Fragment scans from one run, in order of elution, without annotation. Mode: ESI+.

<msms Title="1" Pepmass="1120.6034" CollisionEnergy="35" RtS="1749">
<mass>391.1396 682.3524 752.8293 766.5454 825.0986 929.7238 1073.2332</mass>
<I>999 477 160 160 961 117 290</I>
</msms>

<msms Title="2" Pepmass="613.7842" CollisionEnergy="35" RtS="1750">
<mass>287.1367 337.3447 358.0195 441.4643 540.8195 553.8298 557.9060 567.0600 573.1437 587.2682 596.0478</mass>
<I>114 246 132 254 80 634 412 727 999 677 796</I>
</msms>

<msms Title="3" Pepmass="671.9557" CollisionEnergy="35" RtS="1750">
<mass>548.3741 630.9983 644.4058 653.7941 658.3907 668.5434</mass>
<I>149 95 364 127 353 999</I>
</msms>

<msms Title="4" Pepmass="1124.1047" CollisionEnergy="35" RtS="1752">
<mass>299.7224 725.3898</mass>
<I>394 999</I>
</msms>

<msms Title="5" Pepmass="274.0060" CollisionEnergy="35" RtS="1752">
<mass>148.9780 171.1887 184.9745 190.1869 199.2155 201.2440 204.1726 209.1956 229.2594 255.3019 256.0749</mass>
<I>546 209 538 639 313 118 999 248 657 859 534</I>
</msms>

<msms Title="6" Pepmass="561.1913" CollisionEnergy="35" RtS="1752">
<mass>170.8065 210.1794 501.8358 503.0399 519.1952 520.0408 534.0670 542.8800 549.4698</mass>
<I>222 192 251 124 380 657 999 581 647</I>
</msms>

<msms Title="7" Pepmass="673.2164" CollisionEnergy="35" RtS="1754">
<mass>541.4864 603.4225 629.1304 631.7506 645.6233 653.8123 654.8895 655.9415 657.3857 663.7360</mass>
<I>999 361 218 883 180 358 910 399 883 373</I>
</msms>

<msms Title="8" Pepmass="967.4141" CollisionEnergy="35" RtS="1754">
<mass>920.6794 953.3965 955.1536 960.7287</mass>
<I>471 521 958 999</I>
</msms>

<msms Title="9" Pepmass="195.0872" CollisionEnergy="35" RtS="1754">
<mass>88.9929 92.9758 110.0245 132.9197 137.9951 151.1239 153.9353 166.9994 177.2177</mass>
<I>41 22 20 39 999 37 152 25 172</I>
</msms>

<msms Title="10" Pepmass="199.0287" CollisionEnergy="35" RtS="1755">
<mass>68.9227 83.0948 84.0405 95.0922 97.9380 111.0809 111.9610 120.8810 139.0731 142.9750 156.9830 157.9924 170.9396 181.1691 181.9568</mass>
<I>121 229 139 131 70 464 32 139 148 170 82 999 114 365 101</I>
</msms>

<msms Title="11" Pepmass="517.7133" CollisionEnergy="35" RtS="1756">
<mass>234.2323 448.9216 464.8843 468.5127 475.3846 476.9368 490.3242 491.3775 500.7301</mass>
<I>54 244 366 362 589 438 999 190 226</I>
</msms>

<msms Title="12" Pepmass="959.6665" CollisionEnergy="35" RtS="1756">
<mass>864.6376 916.0557 941.5425</mass>
<I>999 459 115</I>
</msms>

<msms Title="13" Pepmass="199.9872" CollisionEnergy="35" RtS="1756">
<mass>70.0464 126.0358 158.8904 182.1930 186.2059</mass>
<I>21 24 999 25 40</I>
</msms>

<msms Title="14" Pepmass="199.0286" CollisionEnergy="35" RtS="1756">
<mass>69.9223 82.0167 82.8912 95.0937 97.0295 98.0061 100.0033 110.9141 112.9843 114.1518 121.0143 128.1725 129.1030 135.1477 139.0871 154.1385 157.8824 163.1700 171.2222 177.9087 179.1337 180.9023</mass>
<I>85 89 358 346 302 79 200 515 128 40 50 159 190 72 40 82 703 149 130 177 79 999</I>
</msms>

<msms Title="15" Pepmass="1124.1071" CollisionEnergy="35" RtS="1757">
<mass>778.1569 892.0967 992.2220</mass>
<I>197 331 999</I>
</msms>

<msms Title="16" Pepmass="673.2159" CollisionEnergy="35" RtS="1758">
<mass>465.1920 541.5074 584.5995 611.1122 618.4874 636.7253 645.6671</mass>
<I>141 223 703 651 97 999 635</I>
</msms>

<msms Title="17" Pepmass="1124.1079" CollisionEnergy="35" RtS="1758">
<mass>861.8411 1105.9950 1108.9143</mass>
<I>401 899 999</I>
</msms>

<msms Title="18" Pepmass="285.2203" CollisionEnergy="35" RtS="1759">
<mass>76.0440 116.9301 123.0107 155.0110 169.1005 175.0742 183.1963 189.1204 197.1559 201.0013 211.0416 213.0683 225.1193 226.9996 229.0969 239.0132 243.2708 243.9010 248.9286 267.2030 268.2503 273.2012</mass>
<I>87 106 343 235 226 76 168 118 255 75 173 167 619 73 126 130 722 87 84 999 102 128</I>
</msms>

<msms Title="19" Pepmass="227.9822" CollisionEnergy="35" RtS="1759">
<mass>135.0342 186.9336 210.0717 211.0452</mass>
<I>23 999 52 30</I>
</msms>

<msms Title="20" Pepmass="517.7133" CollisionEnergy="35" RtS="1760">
<mass>160.1809 412.0872 473.5560 476.4844 481.7979 496.6584 499.3009 500.3715</mass>
<I>361 488 854 418 464 801 999 648</I>
</msms>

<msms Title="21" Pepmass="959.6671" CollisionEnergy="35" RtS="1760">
<mass>541.9771 661.3042 879.0534 879.9082</mass>
<I>504 693 267 999</I>
</msms>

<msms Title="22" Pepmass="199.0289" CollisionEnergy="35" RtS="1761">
<mass>68.9106 84.9568 85.9529 92.9567 94.0051 95.0082 96.9693 99.9743 107.0044 111.1351 111.9391 113.9669 121.9405 128.1521 135.1359 140.1588 142.9863 152.8193 156.0507 157.9103 162.9129 181.0557</mass>
<I>57 70 62 89 51 75 141 111 305 162 36 123 52 70 112 46 127 36 33 999 258 622</I>
</msms>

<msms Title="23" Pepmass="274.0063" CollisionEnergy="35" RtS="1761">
<mass>118.8505 122.0523 132.9153 142.0959 145.1543 149.9866 178.9684 189.0689 191.0675 203.0038 214.1220 217.2605 225.0851 230.9586 232.7561 250.8383 253.1508 255.2960 256.0258 257.1279 262.2798 266.3339</mass>
<I>72 66 85 167 147 66 140 86 326 318 56 374 154 125 438 273 170 999 578 80 64 110</I>
</msms>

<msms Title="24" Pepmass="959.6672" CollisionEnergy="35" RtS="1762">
<mass>673.0901 954.9300</mass>
<I>336 999</I>
</msms>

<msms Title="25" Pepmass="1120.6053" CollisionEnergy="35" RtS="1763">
<mass>392.0155 502.8307 889.8872 990.2150</mass>
<I>379 330 999 675</I>
</msms>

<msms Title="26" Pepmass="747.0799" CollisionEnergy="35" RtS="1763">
<mass>212.9066 700.5483</mass>
<I>539 999</I>
</msms>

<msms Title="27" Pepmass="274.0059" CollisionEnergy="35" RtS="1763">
<mass>82.0299 145.1911 217.1365 233.1405 256.0669</mass>
<I>300 598 760 999 936</I>
</msms>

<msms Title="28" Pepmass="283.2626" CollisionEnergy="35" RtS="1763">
<mass>109.1119 135.0898 143.1497 149.0418 163.0717 167.1276 168.9286 170.9879 176.9449 205.1678 213.2492 223.2783 226.8509 236.8129 239.2027 241.0922 241.8717 247.1280 248.0905 255.1813 262.7570 265.1665</mass>
<I>70 48 58 88 72 48 51 95 33 40 234 135 41 39 74 810 66 251 75 79 74 999</I>
</msms>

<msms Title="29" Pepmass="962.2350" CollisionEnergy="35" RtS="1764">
<mass>527.6294</mass>
<I>999</I>
</msms>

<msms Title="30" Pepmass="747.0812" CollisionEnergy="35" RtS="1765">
<mass>663.4627 692.1324 703.9503 709.3512</mass>
<I>231 864 999 954</I>
</msms>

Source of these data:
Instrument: LTQ-FT (Thermo Fisher Scientific)
Sample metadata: blank injection
Project: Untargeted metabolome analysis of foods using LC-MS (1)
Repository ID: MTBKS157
